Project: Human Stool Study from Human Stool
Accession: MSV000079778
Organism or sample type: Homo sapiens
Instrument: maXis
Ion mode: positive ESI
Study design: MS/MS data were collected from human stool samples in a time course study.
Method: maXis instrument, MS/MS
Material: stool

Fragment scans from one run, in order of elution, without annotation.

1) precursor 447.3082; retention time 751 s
105.0350:8
109.1007:13
151.0711:11
165.0932:20
167.0704:8
205.1131:8
223.0392:9
245.1368:10
272.1795:9
379.2770:17
384.2602:8
387.2915:13
400.9820:8
416.2946:9
431.3509:9
438.9080:9
445.3280:10
447.3096:100

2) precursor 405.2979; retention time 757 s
133.0983:9
137.0617:7
139.0658:10
143.0492:7
160.8804:8
172.0320:8
187.0913:7
237.0475:13
290.2979:7
303.2653:8
321.0017:8
321.2138:11
323.3016:8
360.3225:41
363.1652:7
372.3517:7
403.2763:9
405.2964:100

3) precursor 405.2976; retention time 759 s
125.0197:4
134.9485:4
169.0184:5
179.0795:4
205.0362:4
223.0272:4
223.1579:3
230.0938:4
301.1436:5
320.7987:4
323.2928:8
324.3151:3
327.2355:3
337.1402:3
357.7046:3
360.3205:12
403.3136:5
405.2971:100

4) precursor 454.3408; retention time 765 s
133.1008:14
171.9837:12
174.9961:13
177.0095:13
189.0078:17
193.0574:13
201.0400:14
213.0450:13
230.1244:13
237.1824:13
245.8907:14
296.0980:12
305.2787:14
321.2264:12
377.2123:12
425.7081:12
442.8232:12
454.3370:100

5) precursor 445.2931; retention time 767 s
107.1150:10
109.0970:8
147.0061:9
165.0928:9
167.0730:9
167.0936:10
181.0240:9
185.0161:9
191.1107:12
215.0610:10
222.0044:9
281.9964:9
385.2674:13
386.2682:9
429.1146:9
442.3755:13
443.3311:15
445.2918:100

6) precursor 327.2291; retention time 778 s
99.9840:11
117.0755:10
194.8717:15
210.8810:13
215.8936:18
216.8885:17
217.8830:14
220.8661:15
222.8666:17
230.8602:11
238.8750:21
243.8837:24
245.8986:10
256.8924:10
265.1811:10
310.1476:10
325.2206:12
327.2305:100

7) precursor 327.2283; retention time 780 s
107.0873:10
115.9605:17
116.9765:10
117.9594:13
192.8700:22
221.8740:19
222.8666:18
230.8666:20
233.9019:31
235.0686:12
237.9053:13
238.8768:13
243.8813:29
261.8961:17
264.2787:12
325.1778:10
325.2096:17
327.2297:100

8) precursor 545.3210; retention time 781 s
121.0969:13
131.0766:13
133.0984:13
157.1008:12
182.9654:12
268.1511:13
286.1271:14
288.9787:13
293.9332:12
325.2285:16
326.7791:13
431.3203:13
445.1768:14
509.5058:13
517.2839:17
543.3885:43
543.4218:100
545.3129:37

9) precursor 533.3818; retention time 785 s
70.9587:12
128.1146:12
203.1507:14
224.2431:13
233.1920:16
268.1349:13
274.9313:13
289.0801:12
328.9604:13
342.3320:13
350.1547:13
358.0281:13
407.3129:100
408.3157:19
410.3301:18
451.2620:13
459.2481:13
533.3824:25

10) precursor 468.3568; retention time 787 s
98.0003:13
109.1018:13
114.0837:13
121.0663:14
135.0409:14
157.0011:15
159.0777:14
161.1275:15
184.8875:22
189.0150:15
253.9506:14
305.2877:16
337.1659:13
357.1898:18
388.7259:15
400.3771:15
465.4240:13
468.3549:100

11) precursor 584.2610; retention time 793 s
119.0868:4
213.1034:3
225.1048:3
227.1202:6
271.1032:4
285.1303:4
286.1296:25
287.1324:5
297.1216:7
298.1264:3
299.0901:3
299.1385:100
299.1914:4
300.1418:26
301.1533:7
352.2440:4
504.3626:3
584.2622:8

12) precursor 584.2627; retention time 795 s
175.1491:5
195.1174:5
197.1345:4
207.1399:4
214.1145:5
221.1521:6
227.1162:7
271.1017:6
271.1429:4
272.1564:5
286.1310:35
287.1334:5
297.1202:4
299.1384:100
300.1418:16
301.1540:7
504.3586:4
584.2607:5

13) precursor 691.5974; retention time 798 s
109.0999:9
135.1176:8
162.9087:8
179.1912:9
283.1451:7
321.1833:11
321.2387:42
322.2422:22
341.2074:9
393.2968:13
463.1838:7
602.5173:10
637.5991:7
673.4755:8
676.5587:7
689.4464:12
689.5689:19
691.5986:100

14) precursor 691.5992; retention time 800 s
127.8335:6
137.0534:7
145.0996:6
207.1564:6
221.1581:7
236.2368:7
260.7297:6
319.2662:9
321.2393:59
322.1438:7
322.2458:16
365.2670:6
393.2961:14
506.3431:10
601.5176:6
648.5173:7
689.5692:36
691.5989:100

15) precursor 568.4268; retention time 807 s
119.0853:71
133.1008:39
145.1014:100
147.1153:49
157.1001:49
159.1156:38
171.1171:49
173.1320:41
183.1173:58
185.1344:42
187.1452:36
195.1183:39
197.1329:54
209.1316:59
211.1464:41
225.1594:36
338.2592:43
339.2627:33

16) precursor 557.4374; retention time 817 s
101.0733:4
128.1483:5
159.1253:4
160.0720:5
185.0010:5
217.1180:5
245.9778:5
275.0434:4
279.0865:4
333.1741:5
334.1288:5
339.1800:5
375.1492:4
499.3717:5
526.6983:5
554.8605:6
555.3920:10
557.4389:100

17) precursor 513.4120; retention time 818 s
123.1177:3
162.8960:2
177.1139:3
193.1539:2
222.0902:2
243.0623:3
243.9711:3
257.2620:2
291.1039:3
302.0861:2
307.1025:2
316.8061:2
396.2791:2
449.3174:3
449.8274:2
464.2439:3
511.3260:3
513.4115:100

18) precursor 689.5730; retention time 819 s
107.0410:10
173.1523:12
190.9035:10
211.1205:11
256.2555:12
261.2274:10
321.2374:28
342.2216:11
356.8668:12
357.2762:18
393.2949:62
394.3047:22
395.2944:13
431.3450:11
601.5172:20
602.5025:13
687.4879:11
689.5685:100

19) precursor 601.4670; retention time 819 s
115.9619:10
127.1175:11
133.1052:10
159.9714:12
165.1643:11
171.0141:10
171.1079:11
174.1164:10
260.2644:10
279.2227:9
298.9882:9
319.1916:12
378.9242:9
460.3349:9
469.3561:10
599.3472:11
599.4093:11
601.4659:100

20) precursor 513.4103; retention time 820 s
148.0756:3
154.0956:3
176.0836:2
189.0869:3
191.1094:3
196.9794:2
200.0039:2
227.0258:3
251.9683:3
296.1832:3
365.2402:3
375.2186:2
401.7544:3
416.4121:2
421.3673:3
511.3770:2
511.4772:3
513.4102:100

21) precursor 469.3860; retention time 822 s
107.0862:2
137.0277:2
148.8094:2
166.0750:2
171.2195:2
190.9089:2
286.1270:2
298.3526:2
382.4687:3
394.2635:2
398.2956:2
406.4094:2
437.6719:2
444.2376:3
452.3307:2
466.5301:7
467.5410:2
469.3853:100

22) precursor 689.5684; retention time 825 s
107.0860:17
184.8874:18
196.0570:18
233.1919:18
282.2500:18
285.1762:17
285.2534:23
299.2534:20
303.1925:18
317.2129:19
321.2423:40
382.3445:19
394.3057:20
416.3147:16
601.4987:29
601.5372:20
647.6971:17
689.5598:100

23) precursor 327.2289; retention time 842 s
101.0741:17
115.9652:17
117.9653:11
120.0906:11
135.1194:11
158.9673:11
192.8678:15
194.8759:11
209.8343:12
216.8796:11
220.8745:18
233.9017:12
235.9109:11
238.8842:15
252.1765:11
284.3008:12
325.2118:34
327.2278:100

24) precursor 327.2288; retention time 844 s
117.9632:12
141.0567:8
192.8666:12
202.8684:13
210.0878:8
210.8866:11
215.8888:8
220.8693:10
222.8610:9
231.8754:11
231.9066:8
236.8945:8
251.9135:10
261.8925:12
270.8889:10
287.1703:9
325.2118:19
327.2295:100

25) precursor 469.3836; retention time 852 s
87.9325:14
107.0862:13
145.0173:13
147.0759:15
166.0238:13
181.0212:13
191.1095:13
198.0774:13
326.7827:13
359.1935:15
368.2628:13
372.1600:14
416.8788:16
420.1971:14
427.1854:16
466.5347:15
467.5378:22
469.3895:100

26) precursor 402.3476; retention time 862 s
109.0615:13
121.0615:22
121.9494:15
135.1218:14
136.0548:30
137.0579:75
138.0671:33
139.0057:14
141.0828:15
149.0586:19
149.0926:16
150.0638:33
159.0827:15
172.1312:14
177.0905:100
183.1134:14
284.2601:16
402.3499:41

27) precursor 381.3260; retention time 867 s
55.0812:11
142.0809:14
170.9908:11
173.1066:10
174.1122:10
177.9932:10
185.1035:10
187.1233:43
188.1247:17
189.0014:16
195.1136:11
195.7873:9
199.0222:10
229.0550:11
249.2182:10
265.2458:9
309.1367:10
381.3273:100

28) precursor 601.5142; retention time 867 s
94.0753:22
121.1079:17
143.0896:14
173.1288:16
186.1302:14
199.0045:14
261.2210:12
265.1001:14
280.2633:12
295.1135:12
301.0195:15
319.2552:13
428.3737:14
430.3796:14
538.4276:13
582.5081:15
599.5322:12
601.5212:100

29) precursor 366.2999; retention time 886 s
146.0917:15
147.0904:15
163.1117:18
167.0319:14
172.1024:14
173.1063:27
174.1555:16
175.1170:18
180.0464:15
186.1152:26
187.1217:100
203.1818:16
204.1776:16
261.1760:15
324.3546:14
327.2285:32
353.9102:15
354.2948:29

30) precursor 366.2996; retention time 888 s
124.9952:15
130.9992:15
137.0557:21
142.1567:15
145.0293:13
159.0840:13
160.0972:13
166.1801:15
173.1067:14
186.1168:36
187.1221:100
189.0077:15
200.1383:15
207.1794:16
239.9454:14
284.2741:14
327.2362:27
354.3025:20
